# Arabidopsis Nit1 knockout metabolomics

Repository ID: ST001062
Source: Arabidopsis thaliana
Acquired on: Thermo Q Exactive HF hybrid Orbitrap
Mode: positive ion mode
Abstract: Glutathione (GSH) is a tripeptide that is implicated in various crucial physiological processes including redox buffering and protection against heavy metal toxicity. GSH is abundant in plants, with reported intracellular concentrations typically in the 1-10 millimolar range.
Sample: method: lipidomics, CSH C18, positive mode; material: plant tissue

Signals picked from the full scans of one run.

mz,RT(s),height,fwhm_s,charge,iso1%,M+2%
680.7039,428,1.1e6,3,1,44,-
478.3901,428,1.1e6,46,1,31,-
615.5803,428,6.6e5,4,1,33,-
407.3678,428,6.1e5,7,1,30,-
191.0706,428,6.0e5,8,-,-,-
827.7401,428,5.6e5,5,-,-,-
203.1797,428,5.5e5,4,-,-,-
697.6296,429,1.5e6,4,-,-,-
698.6328,430,6.4e5,5,-,-,-
845.6279,431,1.7e6,3,1,59,19
1057.7336,431,1.6e6,3,1,87,23
1052.7783,431,1.2e6,5,1,79,-
664.5891,431,5.1e5,3,1,37,-
470.4364,432,3.4e6,4,1,32,6
856.6815,432,5.7e5,4,-,-,-
688.6229,432,5.2e5,3,1,53,-
448.8413,432,9.7e5,4,2,74,-
765.6175,433,3.4e6,3,1,73,-
840.6732,433,3.2e6,4,1,57,-
640.6245,433,2.8e6,3,1,45,8
666.6405,433,2.2e6,3,1,51,9
852.6718,433,1.7e6,2,1,51,-
810.6780,433,1.3e6,3,1,62,-
425.8020,433,1.3e6,5,2,57,-
652.6252,433,1.0e6,4,1,44,-
896.6746,433,7.9e5,3,1,71,-
764.6365,433,7.8e5,3,-,-,-
529.4050,433,6.5e5,3,1,37,-
678.6405,433,6.3e5,3,-,-,-
271.2425,433,5.7e5,7,-,-,-
695.6136,433,5.6e5,3,1,43,-
593.2771,434,1.0e6,6,-,-,-
910.5311,434,5.3e5,8,-,-,-
878.6946,434,1.7e6,3,-,-,-
840.9655,434,1.2e6,3,-,-,-
865.5323,434,1.1e6,3,-,-,-
708.6515,434,1.0e6,6,1,61,-
872.6771,435,4.4e6,6,-,-,-
856.5501,435,1.4e6,6,1,72,-
828.6388,435,1.3e6,5,-,-,-
304.2118,435,9.7e5,3,-,-,-
785.5552,435,6.4e5,6,-,-,-
903.8762,435,1.3e6,4,-,-,-
841.9239,435,9.0e5,4,-,-,-
904.9392,435,8.3e5,4,-,-,-
218.1471,436,4.9e6,6,-,-,-
873.6797,436,1.5e6,5,-,-,-
870.5649,436,1.2e6,5,-,-,-
871.1142,436,1.1e6,4,3,226,-
812.5600,436,9.9e5,5,1,56,-
903.8977,436,9.9e5,5,-,-,-
873.0627,436,6.3e5,4,-,-,-
840.9946,436,6.1e5,4,-,-,-
903.8525,436,5.1e5,4,-,-,-
909.5279,437,1.1e6,4,-,-,-
828.6922,437,2.9e6,3,1,54,-
425.8019,437,2.3e6,4,2,45,-
978.7540,437,1.6e6,2,1,38,-
876.5904,437,1.5e6,5,-,-,-
232.1199,437,1.5e6,69,-,-,-
840.9520,437,9.6e5,3,-,-,-
872.4205,437,9.3e5,5,-,-,-
1044.7711,437,8.6e5,2,-,-,-
581.4942,437,7.4e5,3,-,-,-
381.3159,437,6.2e5,2,-,-,-
598.5200,437,6.1e5,2,-,-,-
575.5052,437,5.7e5,4,-,-,-
218.6423,437,5.1e5,5,-,-,-
850.5987,438,2.6e6,4,1,52,12
704.6175,438,1.8e6,3,-,-,-
784.5491,438,1.4e6,4,-,-,-
747.6814,438,4.0e6,5,1,65,20
800.7278,438,1.2e6,5,1,52,-
868.6457,438,1.2e6,3,1,58,-
652.6406,438,5.0e5,2,-,-,-
882.6443,439,3.4e6,3,1,57,27
620.5771,439,1.6e6,3,1,50,12
816.7244,439,1.1e6,4,-,-,-
720.6304,439,5.2e5,3,1,49,-
806.6885,440,7.6e5,5,1,43,-
131.1626,440,1.8e6,12,-,-,-
214.1016,440,1.2e6,5,-,-,-
214.0804,440,1.5e6,4,-,-,-
805.6845,441,1.3e6,5,-,-,-
799.6453,441,5.6e5,9,-,-,-
721.5970,442,1.3e6,3,1,46,-
898.7359,442,1.2e6,6,1,69,21
413.2667,442,1.1e6,8,1,29,-
920.7178,442,9.1e5,4,1,55,-
229.1226,442,8.6e5,4,1,10,-
764.6358,442,6.4e5,4,-,-,-
716.6410,442,5.9e5,4,-,-,-
750.6208,442,5.5e5,5,-,-,-
608.5414,442,1.5e6,5,1,48,13
902.5516,442,6.3e5,4,-,-,-
131.1625,443,1.8e6,3,-,-,-
595.6509,443,8.1e5,4,1,39,-
810.6797,443,9.4e5,4,1,61,-
798.6410,443,8.5e5,7,-,-,-
411.3626,443,5.2e5,4,1,31,-
814.6331,444,2.0e6,4,1,47,18
131.1631,444,1.6e6,3,-,-,-
901.5477,444,9.5e5,5,-,-,-
627.5510,444,6.8e5,4,1,51,-
859.6435,444,5.2e6,3,1,61,24
765.6182,444,2.5e6,3,1,66,20
819.6261,444,1.5e6,2,1,57,-
397.3834,444,3.8e6,4,1,33,-
1072.7705,444,1.4e6,4,1,65,30
859.2526,444,9.4e5,5,1,67,-
208.0567,444,8.1e5,4,-,-,-
797.6444,444,7.8e5,2,-,-,-
884.2533,444,7.6e5,3,1,87,-
208.3068,444,6.7e5,4,2,40,-
883.2513,444,6.6e5,3,-,-,-
208.0628,444,5.2e5,4,-,-,-
208.5564,444,5.1e5,4,-,-,-
833.3350,444,5.0e5,2,-,-,-
214.1020,445,1.1e6,8,-,-,-
171.1493,445,5.1e5,11,-,-,-
341.3058,446,1.5e6,3,-,-,-
597.5455,446,1.3e6,4,1,45,-
395.3678,446,1.2e6,8,-,-,-
189.1640,446,8.8e5,4,-,-,-
531.4934,446,8.6e5,3,-,-,-
798.7130,446,6.3e5,4,-,-,-
832.1496,446,5.8e5,3,-,-,-
245.2268,446,5.5e5,4,-,-,-
339.3053,446,5.4e5,5,-,-,-
205.1955,446,9.0e5,3,-,-,-
808.5497,447,4.5e6,5,1,66,17
217.8897,447,4.4e6,4,2,20,-
747.6814,447,3.1e6,4,-,-,-
218.1404,447,2.9e6,4,-,-,-
217.8965,447,2.7e6,4,2,17,-
409.3832,447,1.8e6,4,1,31,-
218.1471,447,1.8e6,4,-,-,-
313.2741,447,1.3e6,3,-,-,-
653.5641,447,1.1e6,5,1,51,-
657.5824,447,9.8e5,4,1,56,-
754.6515,447,9.0e5,2,1,63,-
909.5293,447,8.6e5,3,1,39,-
247.1667,447,6.9e5,2,-,-,-
593.2771,447,6.4e5,4,-,-,-
642.6046,447,5.4e5,5,1,36,-
271.2425,447,5.3e5,2,-,-,-
631.6020,447,5.1e6,4,1,21,-
162.1491,447,1.9e6,4,-,-,-
341.3208,447,1.5e6,4,-,-,-
674.6091,447,1.3e6,3,1,52,-
217.1953,447,1.2e6,4,-,-,-
162.1534,447,1.2e6,4,-,-,-
149.1327,447,1.0e6,5,-,-,-
162.3999,447,9.8e5,4,-,-,-
191.1797,447,9.3e5,3,-,-,-
463.4304,447,9.1e5,4,-,-,-
259.2423,447,8.7e5,4,-,-,-
404.7785,447,8.2e5,5,-,-,-
203.1797,447,7.9e5,4,-,-,-
273.2582,447,7.1e5,2,-,-,-
327.3050,447,6.7e5,4,-,-,-
285.2581,447,6.3e5,4,-,-,-
304.2111,447,6.3e5,6,-,-,-
477.4463,447,6.2e5,3,1,30,-
132.1385,447,6.1e5,60,-,-,-
177.1640,447,6.0e5,4,-,-,-
162.4041,447,6.0e5,3,-,-,-
163.1483,447,5.5e5,3,-,-,-
543.4932,447,5.4e5,3,-,-,-
353.3210,447,5.2e5,5,-,-,-
716.6411,449,2.7e6,5,1,45,9
748.6850,449,1.3e6,5,1,53,-
817.7274,449,1.1e6,3,-,-,-
1000.7585,449,6.6e5,2,-,-,-
721.5967,449,3.2e6,4,1,48,16
640.5888,449,5.6e5,7,-,-,-
1046.7730,449,1.9e6,4,1,61,-
816.7239,449,1.3e6,4,-,-,-
870.6965,450,2.7e6,4,1,56,-
789.6148,450,1.1e6,4,1,48,14
763.6765,450,1.0e6,4,1,68,-
798.7137,450,9.0e5,4,1,58,-
1051.7287,451,2.3e6,4,1,75,26
830.6673,451,1.1e6,4,1,63,19
666.6052,451,1.1e6,3,1,51,-
1007.7195,451,7.9e5,4,1,57,-
678.5833,451,7.2e5,3,1,39,-
835.6228,451,5.1e5,3,1,53,-
803.6698,451,5.0e5,3,-,-,-
692.6569,452,1.8e6,4,1,56,12
714.6389,452,7.9e5,4,1,55,-
671.5601,452,6.9e5,3,1,44,-
595.4734,452,5.7e5,4,1,42,-
647.4603,452,1.0e6,3,1,47,8
646.5936,452,1.7e6,5,1,50,-
214.0743,452,5.7e5,23,-,-,-
739.6384,453,9.8e5,3,1,53,15
699.6456,453,7.7e5,3,1,63,10
654.6412,453,6.5e5,3,1,52,-
734.6821,453,5.5e5,3,1,55,-
688.6231,453,5.2e6,3,1,46,9
680.5993,453,3.8e6,3,1,49,-
685.5549,453,5.8e5,3,1,45,-
856.7263,455,7.7e5,4,-,-,-
744.5943,455,7.4e5,4,1,65,-
878.7077,455,1.1e6,4,1,64,22
747.6820,456,2.8e6,3,1,60,18
684.6516,456,2.7e6,3,1,50,-
780.6307,456,2.1e6,6,1,61,-
805.6848,456,2.0e6,3,1,64,20
706.6345,456,2.0e6,3,1,45,-
413.2669,456,1.9e6,9,1,29,-
1059.7491,456,1.6e6,3,1,65,18
765.6922,456,1.0e6,3,1,74,16
209.0812,456,9.8e5,2,-,-,-
785.5872,456,8.4e5,3,1,59,-
696.6523,456,8.0e5,3,1,38,-
191.0707,456,8.0e5,2,-,-,-
436.3426,456,6.1e5,10,1,35,-
1054.7938,456,6.0e5,3,1,86,31
718.6335,456,5.7e5,2,1,45,-
763.6764,456,5.6e5,4,1,75,-
692.6207,456,5.2e5,4,1,39,-
682.6145,457,1.6e6,4,1,47,14
798.7135,457,5.2e5,4,1,68,-
627.5515,457,5.1e5,7,1,61,-
226.9517,458,5.4e5,9,-,-,-
847.6442,459,3.1e6,4,1,54,17
854.6632,459,1.3e6,3,1,64,15
666.6047,459,9.3e5,3,1,44,-
844.6055,459,6.6e5,3,1,68,-
671.5600,459,6.3e5,4,1,36,-
1051.7434,459,5.3e5,5,1,77,29
413.8020,459,1.7e6,7,2,48,-
842.6885,459,5.1e6,4,1,57,17
822.6236,459,5.1e6,4,1,63,21
383.3680,459,1.1e6,3,1,28,-
1046.7881,460,1.7e6,4,1,62,25
826.5974,460,1.2e6,5,1,58,-
425.3785,460,9.8e5,3,1,36,-
670.6150,460,7.6e5,3,1,45,-
407.3678,460,7.0e5,7,1,33,-
635.5770,460,6.2e5,4,1,61,-
1000.7594,460,6.2e5,2,1,68,-
653.5879,460,5.3e5,3,1,46,-
163.1331,460,1.9e6,98,-,-,-
716.6415,460,8.7e5,3,1,48,-
737.6221,460,7.6e5,5,1,47,-
425.8022,460,7.1e5,9,1,30,-
850.6318,461,3.2e6,5,1,51,-
854.6901,461,2.4e6,4,1,61,21
767.6572,461,9.8e5,4,-,-,-
859.6441,461,9.6e5,4,1,76,21
795.6769,461,6.4e5,3,1,44,-
899.6063,461,5.8e5,4,1,75,-
151.0757,461,4.2e6,4,-,-,-
192.1633,461,2.2e6,4,2,18,-
192.1689,461,1.4e6,4,2,17,-
192.4140,461,1.3e6,4,-,-,-
214.1021,461,1.3e6,28,-,-,-
192.4196,461,7.6e5,4,-,-,-
191.1070,462,6.8e5,4,-,-,-
397.3838,462,6.6e5,4,-,-,-
669.5614,462,5.9e5,3,-,-,-
177.1641,462,5.8e5,6,-,-,-
772.2739,462,5.8e5,4,3,129,-
601.4985,462,5.7e5,3,1,23,-
766.6527,462,1.9e6,4,-,-,-
546.5266,462,1.0e6,4,-,-,-
750.6309,462,9.2e5,5,-,-,-
769.4890,462,6.3e5,4,1,78,-
812.6556,462,5.1e5,4,1,54,-
886.7363,463,3.6e6,3,1,50,20
789.5948,463,1.4e6,5,1,61,-
522.5619,463,1.3e6,3,1,43,-
663.6079,463,5.7e5,2,-,-,-
872.6176,463,5.0e5,3,-,-,-
908.7179,463,3.5e6,2,1,54,15
816.7239,463,1.7e6,3,1,68,17
892.2448,463,9.0e5,3,1,89,77
724.6837,463,6.7e5,2,-,-,-
686.6690,463,5.3e5,5,-,-,-
896.6740,463,5.2e5,4,1,77,-
882.0282,463,5.0e5,3,2,129,-
615.5787,463,9.7e5,4,-,-,-
449.3428,463,7.6e5,3,2,33,-
162.4000,463,5.9e5,4,-,-,-
630.5984,464,5.0e6,4,1,45,11
614.5751,465,4.9e6,4,-,-,-
448.8412,465,1.2e6,4,1,21,-
162.1492,465,1.2e6,4,-,-,-
162.1535,465,7.5e5,4,-,-,-
669.5377,465,6.3e5,4,1,50,-
653.5643,465,2.8e6,4,1,51,12
628.5893,465,6.0e5,3,-,-,-
633.5445,466,9.2e5,3,1,37,-
226.9517,466,5.4e5,6,-,-,-
784.5502,467,4.2e6,6,-,-,-
800.7293,467,1.8e6,4,1,56,18
646.5935,467,1.4e6,5,1,49,-
805.6845,467,1.3e6,4,1,55,16
392.7786,467,1.3e6,5,-,-,-
786.5564,467,5.7e5,6,-,-,-
782.7187,467,5.3e5,4,1,60,-
1164.8418,467,5.0e5,4,1,78,28
821.6283,468,5.9e5,4,-,-,-
816.6731,468,5.5e5,4,1,53,-
785.5537,468,2.0e6,5,-,-,-
395.3680,468,1.0e6,8,1,33,-
789.6175,468,7.3e5,4,1,67,-
785.6643,468,5.9e5,4,1,56,-
835.6439,469,2.2e6,4,1,53,19
324.2174,469,1.7e6,21,1,22,-
830.6889,470,2.1e6,5,1,58,20
775.6801,470,9.4e5,3,1,45,8
770.7245,471,5.3e5,4,1,54,-
787.6007,471,5.2e5,5,1,55,-
862.6629,471,4.6e6,4,1,31,7
694.6729,471,7.0e5,4,1,49,-
706.6719,471,5.1e5,3,1,34,-
397.3835,472,5.1e6,3,1,29,4
813.6231,472,3.5e6,3,1,54,22
690.6387,472,2.5e6,4,1,53,11
782.6463,472,2.2e6,4,1,62,-
632.5988,472,1.3e6,3,1,39,10
685.6658,472,7.5e5,4,1,57,-
1002.7755,472,7.4e5,3,1,61,21
1032.8427,472,7.1e5,9,1,79,31
425.2903,472,6.1e5,3,-,-,-
575.5045,472,6.0e5,3,1,42,-
765.6184,472,5.3e5,4,1,61,-
680.6567,473,2.3e6,3,1,48,13
595.4732,473,1.8e6,3,1,35,-
586.5931,473,1.7e6,3,1,45,13
597.4891,473,1.5e6,3,1,54,11
747.6089,473,1.4e6,4,1,54,-
854.6653,473,1.3e6,3,1,54,-
551.5560,473,1.1e6,3,1,42,-
715.6402,473,8.5e5,5,1,56,21
409.3836,474,9.5e5,4,1,42,-
896.6745,474,5.9e5,4,1,67,-
131.1628,475,1.9e6,5,-,-,-
784.6614,476,2.5e6,4,1,68,21
710.6670,476,2.3e6,6,1,57,18
907.1552,476,1.2e6,3,-,-,-
908.1533,476,1.1e6,3,1,49,-
977.3397,476,6.1e5,3,1,95,76
494.5303,476,5.6e5,3,-,-,-
957.2726,476,2.4e6,3,1,93,79
933.2725,476,2.2e6,3,1,82,74
226.5610,476,2.2e6,3,1,10,-
226.8111,476,2.0e6,3,2,46,-
227.0606,476,1.8e6,3,2,27,-
789.6176,476,1.4e6,3,1,57,11
732.6481,476,1.4e6,3,1,48,-
226.5683,476,1.3e6,3,-,-,-
226.8183,476,1.2e6,3,2,48,-
227.0679,476,1.1e6,3,2,19,-
749.6240,476,1.1e6,7,-,-,-
891.2391,476,8.3e5,3,-,-,-
892.2400,476,7.8e5,3,1,83,-
908.1751,476,7.2e5,2,-,-,-
907.1777,476,6.9e5,2,-,-,-
907.3455,476,1.4e6,3,1,86,-
304.2130,476,5.6e5,3,-,-,-
976.3399,477,5.5e5,3,-,-,-
937.2698,477,5.1e5,4,-,-,-
873.7465,477,5.0e5,5,-,-,-
226.9517,478,5.5e5,7,-,-,-
413.2668,478,1.7e6,8,-,-,-
1035.7486,478,1.1e6,5,1,64,12
747.6821,478,7.5e5,3,1,47,-
805.6842,478,6.9e5,3,1,46,-
650.6247,478,6.6e5,4,1,55,-
815.7446,478,5.8e5,4,1,61,-
1030.7930,478,5.5e5,5,-,-,-
734.6469,478,5.3e5,4,1,44,-
436.3427,479,5.0e5,17,-,-,-
842.6646,479,6.9e5,4,1,40,-
144.1750,479,5.5e5,51,-,-,-
219.0479,480,7.8e5,60,-,-,-
214.1057,480,6.1e5,19,-,-,-
636.5723,481,1.4e6,5,1,45,11
900.7513,481,2.7e6,5,1,55,18
922.7333,481,2.7e6,3,1,55,18
626.5516,481,6.0e5,3,1,44,-
1061.7637,481,5.7e5,3,1,75,39
609.5250,482,8.1e5,3,1,42,-
784.6615,482,2.6e6,4,1,62,23
862.6935,482,2.4e6,4,1,64,23
206.0896,482,1.1e6,62,-,-,-
1027.7437,482,1.0e6,4,1,66,-
623.6822,482,1.0e6,3,1,36,-
281.1655,482,9.5e5,62,-,-,-
878.5216,482,8.1e5,4,2,125,-
765.6910,482,7.9e5,3,1,54,-
867.6494,482,7.1e5,2,1,53,-
714.6252,482,5.6e5,4,-,-,-
1053.7584,482,5.3e5,5,1,63,23
1022.7885,484,2.2e6,3,1,71,21
